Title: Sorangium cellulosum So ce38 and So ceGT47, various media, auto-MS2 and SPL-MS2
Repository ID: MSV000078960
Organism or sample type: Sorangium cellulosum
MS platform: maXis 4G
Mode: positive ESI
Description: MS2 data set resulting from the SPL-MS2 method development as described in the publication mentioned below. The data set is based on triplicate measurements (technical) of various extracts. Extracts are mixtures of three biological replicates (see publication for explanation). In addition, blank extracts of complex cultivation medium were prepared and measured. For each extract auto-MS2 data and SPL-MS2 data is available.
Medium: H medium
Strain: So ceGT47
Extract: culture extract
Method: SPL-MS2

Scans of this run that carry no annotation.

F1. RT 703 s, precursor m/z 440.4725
strong (>30%): 299.2580
medium (5-30%): 243.2332 268.2654 300.2609

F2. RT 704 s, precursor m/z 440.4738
strong (>30%): 299.2588
medium (5-30%): 243.2343 300.2615
weak (<5%): 268.2637 301.2654

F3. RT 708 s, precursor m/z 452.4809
strong (>30%): 311.2588 312.2621
medium (5-30%): 237.2202 280.2643 313.2643 441.3000
weak (<5%): 216.0624 219.2111 281.2651

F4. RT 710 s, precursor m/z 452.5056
strong (>30%): 311.2592
medium (5-30%): 237.2225 280.2639 312.2616
weak (<5%): 216.0639 281.2669

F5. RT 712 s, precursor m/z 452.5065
strong (>30%): 311.2591
medium (5-30%): 237.2226 280.2641 312.2621
weak (<5%): 281.2682 313.2650

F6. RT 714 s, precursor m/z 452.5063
strong (>30%): 311.2589
medium (5-30%): 280.2647 281.2697 312.2617
weak (<5%): 237.2199

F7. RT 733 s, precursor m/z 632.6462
strong (>30%): 250.1267
medium (5-30%): 222.0954 251.1300 278.1219 296.1337 352.1710 396.1985 414.2092 424.1954 442.2044 443.2061 460.2141 560.3196 561.3222 578.3307 596.3411 597.3422 598.3452 614.3517 615.3512
weak (<5%): 165.1273 189.1274 227.0507 268.1384 279.1220 288.1417 329.2113 340.1694 384.1999 415.2107 425.1973 461.2224 478.2254 479.3343 579.3325 616.3522

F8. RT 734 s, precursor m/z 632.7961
strong (>30%): 250.1270 278.1213
medium (5-30%): 222.0952 251.1302 279.1252 296.1322 354.1885 396.1989 414.2108 424.1925 436.2297 442.2039 460.2142 560.3198 561.3229 578.3299 579.3321 596.3403 597.3428 598.3428 614.3519 615.3553
weak (<5%): 223.0970 249.1205 252.1238 262.1261 267.1265 311.1985 384.1963 425.1981 444.2099 461.2201 478.2249 495.4754 542.3066 616.3479

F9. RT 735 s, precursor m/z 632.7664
strong (>30%): 250.1266 278.1215
medium (5-30%): 222.0952 251.1303 296.1318 320.1338 396.1982 414.2100 424.1937 442.2054 460.2149 542.3079 560.3188 561.3242 578.3293 596.3397 597.3408 614.3503 615.3528
weak (<5%): 165.1283 189.1275 249.1167 262.1266 279.1233 300.1413 322.1448 352.1741 366.1885 382.1839 384.1991 443.2073 452.2257 461.2193 478.2212 579.3289 616.3543

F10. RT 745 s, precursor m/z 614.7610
strong (>30%): 250.1266 251.1284 596.3394
medium (5-30%): 213.0600 252.1233 266.1211 267.1308 268.1373 278.1205 279.1252 296.1326 304.1362 354.1904 355.1935 358.1841 370.1861 372.1979 382.1827 388.1940 396.1999 402.2126 414.2070 424.1933 432.2243 442.2066 443.2064 444.2112 454.2390 460.2171 461.2143 478.2932 560.3178 578.3275 597.3418
weak (<5%): 472.2502 542.3083

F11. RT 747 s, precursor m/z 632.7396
strong (>30%): 250.1271 596.3411
medium (5-30%): 251.1297 266.1217 268.1367 278.1216 354.1891 372.1989 396.1986 414.2094 442.2043 460.2152 461.2187 560.3186 578.3297 579.3333 597.3438 614.3512 615.3547
weak (<5%): 252.1231 279.1244 296.1317 358.1833 384.1987 424.1937 598.3435

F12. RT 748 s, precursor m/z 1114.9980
strong (>30%): 596.3408 597.3431 614.3507 615.3539
medium (5-30%): 250.1281 251.1293 372.1989 460.2119 542.3078 560.3192 561.3207 578.3292 579.3373 598.3407 616.3514 654.3366
weak (<5%): 278.1196 461.2214

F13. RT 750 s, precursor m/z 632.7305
strong (>30%): 250.1267 596.3394 614.3503
medium (5-30%): 251.1297 266.1208 268.1379 278.1210 296.1327 354.1884 372.1988 396.1981 414.2093 424.1942 442.2041 460.2138 461.2176 560.3184 578.3292 579.3322 597.3431 615.3536 616.3531
weak (<5%): 252.1232 267.1280 279.1248 358.1843 382.1841 384.1984 400.1936 402.2070 432.2181 443.2082 444.2173 542.3067 561.3198 598.3438

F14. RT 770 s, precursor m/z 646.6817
strong (>30%): 250.1270 592.3448 610.3550 628.3656
medium (5-30%): 251.1295 252.1228 266.1215 267.1270 268.1364 278.1219 368.2031 369.2075 372.1983 384.1954 386.2129 387.2188 396.1993 398.2155 410.2143 428.2248 438.2084 446.2361 456.2193 457.2211 474.2302 475.2352 483.2732 574.3344 575.3390 593.3467 594.3503 611.3583 612.3604 629.3682 630.3712
weak (<5%): 414.2115

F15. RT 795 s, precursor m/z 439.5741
strong (>30%): 171.1173 173.1328 181.0999 183.1163 185.1326 187.1490 189.1640 195.1179 197.1329 199.1483 201.1644 203.1067 207.1017 207.1153 209.1335 210.1398 211.1486 213.1634 221.1342 223.1487 225.1631 229.1225 235.1483 236.1541 237.1632 239.1801 249.1649 251.1792 265.1941 275.1794 287.1639 293.2258 307.2436 315.1957 353.2094 421.2734

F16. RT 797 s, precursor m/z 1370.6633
strong (>30%): 439.2837 440.2884 457.2939
medium (5-30%): 187.1495 191.1438 193.1584 213.1628 225.1130 241.1961 247.1331 275.1638 287.1649 291.1605 315.1945 325.1799 333.2050 343.1895 353.2110 361.1999 421.2752 422.2757 437.2687 441.2922 455.2794 456.2842 458.2967 859.5552 877.5617 895.5705 896.5775 897.5811 911.5667 913.5829 914.5854 915.5883 1352.8708

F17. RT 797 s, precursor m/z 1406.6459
strong (>30%): 193.1596 421.2728 439.2830 440.2882 457.2939 458.2974 895.5717 913.5820 931.5974
medium (5-30%): 191.1425 194.1634 201.1645 225.1118 247.1308 291.1620 313.1816 315.1962 325.1799 343.1883 353.2102 361.1988 371.2211 422.2770 455.2752 473.2866 475.3048 476.3047 817.4855 853.5060 877.5650 896.5739 897.5822 914.5869 932.5974 933.6025 949.6041

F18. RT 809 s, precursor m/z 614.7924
strong (>30%): 250.1261 460.2151 596.3410 597.3437
medium (5-30%): 251.1292 266.1204 268.1374 269.1385 278.1207 372.2004 430.2029 442.2032 443.2105 461.2195 578.3303 579.3322 598.3445
weak (<5%): 252.1226 270.1345 279.1251 296.1343 354.1884 384.1991 397.1998 414.2083 462.2124 542.3113 560.3207 561.3227

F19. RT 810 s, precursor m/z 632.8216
strong (>30%): 250.1270 460.2152 596.3410
medium (5-30%): 251.1293 266.1216 268.1369 278.1212 442.2044 443.2075 461.2183 578.3291 597.3435 598.3433 614.3514 615.3534
weak (<5%): 252.1230 269.1396 279.1247 296.1319 354.1879 372.1990 560.3176 579.3325 616.3537

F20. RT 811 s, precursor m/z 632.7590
strong (>30%): 250.1269 460.2149 596.3406 614.3509
medium (5-30%): 251.1297 266.1212 268.1369 278.1215 296.1313 372.1990 442.2040 443.2074 461.2179 578.3290 579.3317 597.3436 598.3419 615.3542
weak (<5%): 252.1238 269.1396 279.1238 354.1886 384.1989 414.2087 560.3179 616.3529

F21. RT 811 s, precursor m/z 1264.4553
strong (>30%): 596.3406 614.3518 615.3542
medium (5-30%): 460.2141 597.3438 598.3414 616.3537
weak (<5%): 250.1265

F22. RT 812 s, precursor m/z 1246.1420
strong (>30%): 614.3511 615.3538
medium (5-30%): 596.3392 597.3428 616.3525
weak (<5%): 617.3542

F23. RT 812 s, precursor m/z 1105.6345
strong (>30%): 596.3401 614.3502 615.3543
medium (5-30%): 250.1260 460.2130 578.3295 597.3425 598.3446 616.3522
weak (<5%): 461.2183 579.3329

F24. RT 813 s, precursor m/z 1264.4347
strong (>30%): 596.3399 614.3509 615.3538
medium (5-30%): 597.3427 616.3527 632.3613
weak (<5%): 460.2148 578.3282 598.3434

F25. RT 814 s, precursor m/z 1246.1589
strong (>30%): 614.3500 615.3533
medium (5-30%): 250.1260 596.3394 597.3439 616.3520
weak (<5%): 460.2088 617.3508 620.5021

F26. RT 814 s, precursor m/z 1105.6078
strong (>30%): 596.3385 597.3419 614.3499 615.3535
medium (5-30%): 250.1262 460.2146 578.3292 598.3409 616.3515 617.3522
weak (<5%): 278.1214 442.2025 461.2158 469.2912 495.4756 579.3289 599.3414

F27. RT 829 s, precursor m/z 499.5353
strong (>30%): 367.2612 368.2627 437.3027 455.3097 481.2934 482.2944
medium (5-30%): 429.2259

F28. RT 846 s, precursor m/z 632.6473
strong (>30%): 250.1263 278.1203 578.3296 596.3406
medium (5-30%): 189.1278 248.1100 251.1292 266.1225 267.1280 268.1367 279.1246 296.1332 354.1888 355.1926 370.1835 372.1984 382.1834 384.1972 388.1948 400.1947 402.2094 430.2040 431.2065 442.2054 460.2151 461.2194 495.4754 496.4780 542.3073 560.3168 561.3209 579.3310 580.3345 597.3430 598.3427 614.3498

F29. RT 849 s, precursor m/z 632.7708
strong (>30%): 250.1268 578.3285 596.3400
medium (5-30%): 189.1287 207.1384 251.1295 252.1230 266.1212 267.1272 268.1353 278.1207 279.1247 296.1320 304.1371 354.1885 370.1826 372.1985 384.1983 400.1938 402.2082 414.2092 430.2051 442.2052 443.2075 460.2142 461.2171 495.4750 542.3066 560.3182 561.3212 579.3321 580.3335 597.3424 598.3457 614.3483
weak (<5%): 454.2406

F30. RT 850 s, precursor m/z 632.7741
strong (>30%): 250.1266 278.1202 372.1982 578.3293 596.3396
medium (5-30%): 189.1274 251.1285 266.1211 267.1269 268.1358 279.1245 296.1305 304.1352 320.1317 354.1881 358.1828 370.1859 373.2023 396.1998 400.1952 402.2085 414.2107 430.2033 442.2030 454.2397 460.2130 461.2161 495.4748 542.3055 560.3167 561.3199 579.3303 580.3259 597.3441 598.3435 614.3508

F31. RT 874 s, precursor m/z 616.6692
strong (>30%): 250.1264 426.2094 444.2203 445.2228 598.3554
medium (5-30%): 251.1292 266.1212 267.1283 268.1365 278.1215 279.1243 296.1322 372.1982 427.2130 446.2194 544.3248 562.3342 563.3392 580.3444 581.3482 582.3489 599.3596 600.3591
weak (<5%): 191.1432 248.1124 252.1252 269.1405 320.1310 330.1515 354.1868 358.1827 388.1921 398.2138 408.1984 462.2289 545.3260

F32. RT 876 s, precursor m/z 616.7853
strong (>30%): 250.1264 426.2089 444.2202 598.3555
medium (5-30%): 251.1287 266.1216 267.1266 268.1366 269.1388 278.1208 296.1316 320.1312 372.1983 427.2122 445.2227 446.2181 544.3216 562.3337 563.3361 580.3446 581.3478 599.3583 600.3583
weak (<5%): 165.1288 248.1102 252.1227 279.1247 354.1883 358.1825 398.2151 408.1990 428.2187 462.2328

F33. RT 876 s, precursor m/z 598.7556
strong (>30%): 250.1263 426.2080 444.2194 580.3453
medium (5-30%): 173.1314 177.0914 251.1294 252.1233 266.1196 267.1272 268.1365 269.1387 277.1952 278.1212 296.1329 322.1458 358.1841 372.1996 388.1933 398.2142 408.1972 427.2126 445.2219 446.2226 454.2396 544.3210 562.3345 563.3356 581.3494
weak (<5%): 320.1314

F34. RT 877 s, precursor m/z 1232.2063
strong (>30%): 598.3557 599.3593
medium (5-30%): 444.2199 445.2223 580.3444 581.3478 600.3585
weak (<5%): 462.2278 562.3319

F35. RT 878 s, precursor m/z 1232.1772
strong (>30%): 598.3557 599.3575
medium (5-30%): 444.2190 445.2221 580.3455 581.3468 600.3574 616.3643
weak (<5%): 617.3695

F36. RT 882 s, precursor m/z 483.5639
strong (>30%): 387.2141 388.2154
medium (5-30%): 275.1287 325.2133 421.3091
weak (<5%): 313.2753 389.2176 465.2971

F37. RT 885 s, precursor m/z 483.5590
strong (>30%): 387.2137
medium (5-30%): 325.2127 388.2165 389.2184 422.3116
weak (<5%): 275.1234

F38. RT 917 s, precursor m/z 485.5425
strong (>30%): 423.3223 445.3309 463.3406 464.3429 467.3177
medium (5-30%): 389.2297 424.3252 465.3527

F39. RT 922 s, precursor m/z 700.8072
strong (>30%): 559.5070 560.5123
medium (5-30%): 306.2787 463.3392 561.5146
weak (<5%): 279.2674 540.5150

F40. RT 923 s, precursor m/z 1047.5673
strong (>30%): 939.4718 1047.5643
medium (5-30%): 497.2540 573.2595 879.4532 940.4772 941.4764 1029.5575 1030.5613
weak (<5%): 533.4945 588.5384 954.5500
